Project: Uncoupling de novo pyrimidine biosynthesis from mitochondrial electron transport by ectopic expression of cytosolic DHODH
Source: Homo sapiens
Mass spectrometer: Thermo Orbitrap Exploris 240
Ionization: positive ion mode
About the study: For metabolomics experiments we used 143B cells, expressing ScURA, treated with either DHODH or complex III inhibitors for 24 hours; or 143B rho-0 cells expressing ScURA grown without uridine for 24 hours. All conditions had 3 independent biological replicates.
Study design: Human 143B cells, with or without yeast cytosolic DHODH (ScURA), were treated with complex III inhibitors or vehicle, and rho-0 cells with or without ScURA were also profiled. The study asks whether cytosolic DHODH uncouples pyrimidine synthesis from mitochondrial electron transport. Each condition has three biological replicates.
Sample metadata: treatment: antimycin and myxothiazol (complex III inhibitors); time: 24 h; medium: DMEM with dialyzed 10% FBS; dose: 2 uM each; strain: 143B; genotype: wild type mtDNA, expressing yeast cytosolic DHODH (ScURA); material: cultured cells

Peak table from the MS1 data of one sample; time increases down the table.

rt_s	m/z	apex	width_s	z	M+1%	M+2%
559	621.444	4.3e5	25	-	-	-
559	777.032	2.2e5	11	-	-	-
559	122.071	1.7e5	18	-	-	-
559	643.927	1.3e5	13	-	-	-
559	313.176	6.6e4	68	-	-	-
560	545.961	1.2e5	14	-	-	-
560	266.109	6.8e4	15	-	-	-
561	551.967	1.7e5	13	-	-	-
561	649.945	1.3e5	13	-	-	-
561	426.992	1.1e5	24	-	-	-
561	711.058	7.9e4	16	-	-	-
561	416.861	7.0e4	5	-	-	-
561	680.925	6.7e4	7	-	-	-
561	627.963	6.3e4	12	-	-	-
562	710.365	4.8e5	24	-	-	-
562	621.570	3.5e5	21	-	-	-
562	709.649	3.0e5	28	1	56	-
562	621.695	2.1e5	30	-	-	-
562	303.048	1.6e5	10	-	-	-
562	319.114	8.1e4	10	-	-	-
562	681.212	6.2e4	12	-	-	-
563	828.257	3.6e5	28	-	-	-
563	364.065	1.6e5	10	-	-	-
563	240.152	7.3e4	87	-	-	-
564	710.078	8.0e5	31	-	-	-
564	744.083	2.8e5	9	1	22	-
564	828.591	2.1e5	20	-	-	-
564	828.758	1.2e5	22	-	-	-
564	790.016	1.2e5	9	-	-	-
564	333.058	1.2e5	8	-	-	-
564	364.101	1.0e5	8	-	-	-
565	261.037	7.5e5	8	1	7	-
565	768.033	2.5e5	8	1	21	-
565	710.508	2.4e5	28	-	-	-
566	142.948	4.9e5	27	-	-	-
566	521.067	4.8e5	7	1	15	-
566	127.039	3.8e5	8	-	-	-
566	306.095	3.0e5	9	-	-	-
566	240.925	1.8e5	27	-	-	-
566	305.001	1.6e5	9	-	-	-
566	206.152	1.4e5	15	-	-	-
566	458.983	1.2e5	9	-	-	-
566	298.993	1.2e5	8	-	-	-
566	205.155	1.1e5	15	-	-	-
566	298.097	1.0e5	22	-	-	-
566	103.087	9.7e4	7	-	-	-
566	494.107	7.5e4	8	-	-	-
566	755.048	6.4e4	13	-	-	-
566	767.086	6.2e4	7	-	-	-
567	225.016	9.8e5	8	1	7	-
567	243.026	8.0e5	8	1	7	-
567	278.064	4.8e5	9	-	-	-
567	207.005	3.9e5	8	-	-	-
567	543.049	3.3e5	7	1	12	-
567	98.984	2.0e5	8	-	-	-
567	437.001	1.5e5	9	-	-	-
567	375.115	1.2e5	8	-	-	-
567	827.756	1.2e5	14	-	-	-
567	565.031	9.3e4	8	-	-	-
567	780.157	9.2e4	26	-	-	-
567	681.070	6.8e4	37	-	-	-
568	587.110	1.1e5	7	-	-	-
568	766.932	8.5e4	15	-	-	-
569	148.060	4.2e5	11	-	-	-
569	402.978	3.6e5	9	-	-	-
569	442.147	2.1e5	10	1	20	-
569	343.054	1.1e5	8	-	-	-
569	299.085	9.2e4	8	-	-	-
569	729.183	7.9e4	11	-	-	-
569	480.965	6.6e4	8	-	-	-
569	424.960	6.0e4	8	-	-	-
569	718.226	5.9e4	8	-	-	-
570	327.080	8.5e5	8	1	12	-
570	408.161	2.0e5	9	1	22	-
570	287.087	8.6e4	8	-	-	-
570	631.171	8.3e4	7	-	-	-
572	447.039	8.9e4	8	-	-	-
572	358.876	6.0e4	29	-	-	-
574	404.026	4.4e5	11	1	12	-
574	240.144	1.7e5	40	-	-	-
574	426.008	1.3e5	13	-	-	-
575	713.475	8.0e4	5	-	-	-
575	208.982	6.4e4	8	-	-	-
576	380.858	8.4e4	29	-	-	-
576	819.248	6.9e4	26	-	-	-
576	275.935	6.7e4	29	-	-	-
576	710.974	6.2e4	6	-	-	-
576	293.907	5.9e4	29	-	-	-
577	236.957	1.2e5	25	-	-	-
577	365.105	7.3e4	33	-	-	-
578	340.081	1.3e5	8	-	-	-
579	613.159	5.3e5	10	1	21	7
579	715.061	3.7e5	46	-	-	-
579	691.061	8.6e4	10	-	-	-
580	715.228	1.1e5	28	-	-	-
580	659.517	7.2e4	5	-	-	-
580	307.083	6.5e4	11	-	-	-
580	669.079	5.2e5	11	1	22	44
580	635.141	1.1e5	11	-	-	-
581	234.077	3.3e5	31	-	-	-
